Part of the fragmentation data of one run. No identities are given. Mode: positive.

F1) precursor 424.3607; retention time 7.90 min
m/z (Th)	Intensity
89.0603	118
133.0874	176
149.0237	39
177.1115	63
239.1494	696
407.3163	32
407.3366	478
424.3589	1000

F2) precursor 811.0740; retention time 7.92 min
m/z (Th)	Intensity
184.0735	778
264.2673	179
626.5838	224
627.5876	460
630.6182	323
631.6180	184
751.5781	1000
752.5891	199
792.6697	529
793.6625	214

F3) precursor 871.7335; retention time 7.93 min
m/z (Th)	Intensity
184.0732	162
813.6838	1000
871.7339	147

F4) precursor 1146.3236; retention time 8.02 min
m/z (Th)	Intensity
281.0474	35
355.0675	118
371.0991	126
429.0863	112
445.1195	91
503.1053	40
835.6622	110
836.6711	54
1111.2765	69
1146.3212	1000

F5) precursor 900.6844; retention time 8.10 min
m/z (Th)	Intensity
184.0729	116
813.6810	155
900.6807	1000

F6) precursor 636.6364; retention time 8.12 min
m/z (Th)	Intensity
59.0639	198
264.2733	231
282.2712	134
337.2808	252
339.2850	362
600.5800	196
601.5170	1000
618.6124	999
619.5146	165
636.6304	968

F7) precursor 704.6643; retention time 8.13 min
m/z (Th)	Intensity
59.0642	71
124.9981	19
184.0731	251
185.0731	50
335.2122	20
336.2233	20
369.3558	97
370.3558	56
628.6064	14
704.6656	1000

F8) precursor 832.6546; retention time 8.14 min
m/z (Th)	Intensity
184.0731	52
630.6168	23
649.5148	53
652.6501	56
669.6530	50
670.6585	157
773.5198	22
774.6342	80
797.6713	26
832.6582	1000

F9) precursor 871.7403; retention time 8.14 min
m/z (Th)	Intensity
184.0731	156
813.6829	1000
871.7328	173

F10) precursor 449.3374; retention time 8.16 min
m/z (Th)	Intensity
59.0638	532
350.3504	22
419.3426	33
432.3049	37
449.3388	1000

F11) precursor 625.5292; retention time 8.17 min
m/z (Th)	Intensity
59.0622	114
257.1158	36
590.5089	93
590.5374	45
625.5304	1000

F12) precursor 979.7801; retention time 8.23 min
m/z (Th)	Intensity
282.2797	839
583.5080	463
722.5195	151
813.6474	44
878.6929	70
892.6557	45
962.7573	1000
979.7723	800

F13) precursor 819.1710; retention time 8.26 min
m/z (Th)	Intensity
184.0724	660
652.5951	129
764.5909	214
765.6013	170
776.5803	164
801.6807	933
802.6843	760
813.6835	1000
814.6819	836
819.1642	711

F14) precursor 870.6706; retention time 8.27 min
m/z (Th)	Intensity
184.0725	194
751.5845	50
783.5511	94
783.5848	78
810.6517	258
811.5427	41
811.5626	120
812.6140	1000
835.6732	90

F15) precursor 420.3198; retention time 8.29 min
m/z (Th)	Intensity
136.9309	37
162.9459	64
264.2750	41
313.0052	98
321.2053	46
325.0435	80
385.3478	33
403.3461	90
411.3140	305
420.3166	1000

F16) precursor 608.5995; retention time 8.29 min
m/z (Th)	Intensity
224.2346	65
236.2357	349
250.2491	61
572.5811	90
590.5850	1000
591.5447	54
608.5978	329

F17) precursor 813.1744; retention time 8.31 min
m/z (Th)	Intensity
184.0730	1000
264.2683	150
614.6235	54
632.6356	211
633.6372	127
765.5967	65
794.6865	355
795.6817	469
801.6838	243
802.6850	283

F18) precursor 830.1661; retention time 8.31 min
m/z (Th)	Intensity
184.0719	312
652.5985	305
653.6050	159
764.5849	246
765.5991	321
776.5800	254
776.6040	166
823.6647	963
824.6746	1000
830.1574	603

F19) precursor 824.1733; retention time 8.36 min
m/z (Th)	Intensity
184.0729	196
640.5986	671
641.6013	485
764.5894	977
765.5936	1000
824.1624	388

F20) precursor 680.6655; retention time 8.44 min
m/z (Th)	Intensity
59.0632	126
381.2979	130
383.3148	110
463.3785	47
519.4385	41
547.4709	45
575.5005	52
604.6030	44
663.4525	118
680.6616	1000

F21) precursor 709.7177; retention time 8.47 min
m/z (Th)	Intensity
59.0623	26
88.1127	280
264.2661	25
383.3363	16
586.5864	40
604.5969	318
622.6166	85
632.6251	39
709.7167	1000

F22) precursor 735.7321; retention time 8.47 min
m/z (Th)	Intensity
88.1131	174
184.0721	58
264.2601	24
282.2778	56
630.5974	46
630.6157	137
636.6303	70
648.6227	105
648.6435	30
735.7299	1000

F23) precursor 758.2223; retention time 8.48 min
m/z (Th)	Intensity
147.0640	18
184.0731	46
221.0840	34
281.0505	166
341.0188	72
355.0692	52
415.0342	56
429.0883	97
503.1048	145
758.2206	1000

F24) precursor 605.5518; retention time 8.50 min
m/z (Th)	Intensity
236.2358	40
237.2377	26
254.2497	10
264.2683	19
265.2738	20
267.2641	6
369.4083	6
575.5919	18
587.5991	22
605.5481	1000

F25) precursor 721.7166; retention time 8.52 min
m/z (Th)	Intensity
59.0622	250
236.2384	162
370.3525	111
580.5296	602
586.5930	181
604.6004	1000
622.6034	401
630.6099	171
648.6160	104
721.7208	754

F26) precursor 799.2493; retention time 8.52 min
m/z (Th)	Intensity
59.0617	90
184.0742	479
759.6183	171
760.5577	120
760.5811	265
778.5963	95
781.6337	173
782.5444	95
782.5810	169
799.2473	1000

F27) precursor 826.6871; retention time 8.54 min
m/z (Th)	Intensity
184.0734	389
264.2694	46
646.6495	138
654.6148	120
778.6079	248
808.6945	277
815.6982	1000
816.7006	68

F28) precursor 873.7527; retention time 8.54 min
m/z (Th)	Intensity
184.0729	158
815.6978	1000
873.7429	208

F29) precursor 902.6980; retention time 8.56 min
m/z (Th)	Intensity
184.0732	107
575.5048	10
629.4740	8
631.4874	6
815.6978	113
867.6997	6
885.7205	5
902.6969	1000

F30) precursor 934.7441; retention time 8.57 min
m/z (Th)	Intensity
184.0740	79
597.4852	212
599.5037	156
621.4896	50
876.6792	1000
899.7077	694

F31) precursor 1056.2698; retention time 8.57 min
m/z (Th)	Intensity
266.9984	11
281.0515	32
341.0168	42
355.0675	110
371.1011	162
429.0873	74
445.1181	94
503.1058	21
519.1379	29
1056.2703	1000

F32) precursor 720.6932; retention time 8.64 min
m/z (Th)	Intensity
59.0633	70
184.0725	100
317.2132	46
335.2223	64
369.3510	431
579.5339	460
619.6213	57
661.5295	32
703.5655	136
720.6940	1000

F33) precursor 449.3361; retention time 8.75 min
m/z (Th)	Intensity
59.0636	482
410.3354	25
428.8182	44
449.3384	1000

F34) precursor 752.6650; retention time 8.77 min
m/z (Th)	Intensity
74.0985	26
88.1137	250
132.1382	12
521.4502	67
549.4899	77
647.6551	11
735.6010	34
752.6642	1000

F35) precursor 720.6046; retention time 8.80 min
m/z (Th)	Intensity
184.0728	47
335.2190	104
369.3506	1000
519.4412	41
579.5317	311
621.6344	64
703.5612	180

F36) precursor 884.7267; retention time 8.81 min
m/z (Th)	Intensity
547.4670	56
549.4825	77
573.4875	44
587.4656	164
589.4826	41
599.4974	92
613.4806	32
849.6968	225
867.7004	126
884.7191	1000

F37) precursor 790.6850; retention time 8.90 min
m/z (Th)	Intensity
100.1132	40
184.0731	255
185.0760	37
605.5444	17
672.6094	21
731.5258	24
755.7335	15
772.5518	15
773.5996	15
790.6781	1000

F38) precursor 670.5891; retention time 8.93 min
m/z (Th)	Intensity
301.2141	96
302.2191	99
369.3492	802
370.3542	1000
397.3312	254
411.3474	132
425.3614	107
509.4630	83
551.5033	101
635.5931	733

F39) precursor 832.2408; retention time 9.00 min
m/z (Th)	Intensity
184.0726	32
221.0837	36
281.0513	70
341.0173	25
355.0693	209
415.0349	24
429.0885	33
503.1056	34
773.5062	24
832.2389	1000

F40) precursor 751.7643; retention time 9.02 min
m/z (Th)	Intensity
88.1132	330
278.2839	31
628.6370	20
634.6533	87
646.6484	227
652.6584	159
664.6605	83
751.7610	1000

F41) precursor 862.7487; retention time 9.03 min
m/z (Th)	Intensity
549.4870	99
551.5029	87
565.4761	48
571.4716	167
573.4840	58
575.5009	75
589.4761	48
827.7084	941
845.7110	93
862.7411	1000

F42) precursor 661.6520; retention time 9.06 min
m/z (Th)	Intensity
346.3349	57
360.3560	82
626.6094	1000
661.6517	146

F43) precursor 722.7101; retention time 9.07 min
m/z (Th)	Intensity
59.0629	101
369.3499	60
423.3468	62
425.3614	196
449.3620	139
561.4889	76
575.4978	118
589.5146	64
704.6910	108
722.7119	1000

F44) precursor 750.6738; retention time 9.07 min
m/z (Th)	Intensity
88.1134	276
365.3152	19
369.3466	41
470.3641	37
575.4849	21
633.6356	29
709.4022	17
715.5866	69
733.6024	41
750.6642	1000

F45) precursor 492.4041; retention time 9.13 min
m/z (Th)	Intensity
102.1284	1000
307.1117	70
363.1720	145
419.2407	116
475.2924	224
492.4038	394

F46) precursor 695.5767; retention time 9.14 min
m/z (Th)	Intensity
309.2364	45
327.2331	31
327.2512	44
369.3518	229
580.5372	702
695.5834	1000

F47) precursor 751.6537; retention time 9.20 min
m/z (Th)	Intensity
59.0621	98
88.1137	60
175.1371	12
454.4118	12
552.5141	14
702.6768	31
716.6108	59
716.6505	23
716.6976	55
751.6558	1000

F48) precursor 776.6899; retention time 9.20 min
m/z (Th)	Intensity
88.1126	863
184.0720	156
360.3506	127
503.3857	78
549.4843	102
577.5181	598
601.4991	178
640.6237	1000
675.6656	132
716.5831	140

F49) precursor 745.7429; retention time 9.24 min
m/z (Th)	Intensity
88.0774	58
88.1138	429
184.0741	28
745.7336	1000

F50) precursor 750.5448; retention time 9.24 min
m/z (Th)	Intensity
88.1137	1000
163.0775	207
390.2691	213
451.3856	601
467.4011	175
681.6304	634
709.3569	215
715.6617	577
732.7059	730
733.6135	219

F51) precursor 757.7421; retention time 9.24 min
m/z (Th)	Intensity
83.0873	16
100.1132	256
184.0741	21
337.2412	63
338.2446	62
696.5815	15
697.5898	181
755.1602	11
757.7432	1000

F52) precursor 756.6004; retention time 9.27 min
m/z (Th)	Intensity
184.0738	75
337.2389	143
369.3500	11
397.2961	25
416.3058	14
696.5864	258
756.6036	1000

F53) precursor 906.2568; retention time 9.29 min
m/z (Th)	Intensity
184.0720	34
221.0846	35
281.0512	40
295.1008	13
341.0180	49
355.0696	135
429.0886	177
503.1031	17
870.7399	12
906.2564	1000

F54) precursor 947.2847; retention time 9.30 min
m/z (Th)	Intensity
59.0647	47
74.0951	10
102.1301	11
369.2428	11
663.4794	15
944.7025	15
947.2823	1000

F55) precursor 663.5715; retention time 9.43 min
m/z (Th)	Intensity
277.2173	131
295.2269	303
369.3518	1000
663.5645	564

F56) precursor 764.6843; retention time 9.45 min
m/z (Th)	Intensity
465.3933	117
467.4092	110
491.4069	38
493.4240	238
519.4387	118
521.4565	106
547.4717	203
575.5048	69
579.5369	66
764.6750	1000

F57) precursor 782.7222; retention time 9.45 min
m/z (Th)	Intensity
88.1134	375
184.0731	215
523.4744	34
551.5051	163
599.5026	35
723.4929	40
747.6223	16
782.7186	1000

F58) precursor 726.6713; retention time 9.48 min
m/z (Th)	Intensity
88.1123	66
439.3765	33
453.3945	85
467.4084	170
481.4237	235
495.4401	32
509.4570	202
523.4676	61
537.4769	37
726.6643	1000

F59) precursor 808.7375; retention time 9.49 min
m/z (Th)	Intensity
88.1133	314
184.0727	34
521.4520	18
523.4713	22
549.4855	67
551.5023	15
577.5187	302
625.5190	21
749.5069	36
808.7313	1000

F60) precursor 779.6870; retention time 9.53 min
m/z (Th)	Intensity
59.0634	56
221.0475	41
222.0498	23
473.3349	33
474.3323	70
578.5126	19
726.6153	32
744.6241	357
762.6384	46
779.6756	1000

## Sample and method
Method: positive mode
Run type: pooled QC
Title: Metabolomics Workbench ST000673 - GNPS - Lipidomics in (SIDS) Sudden Infant Death Syndrome
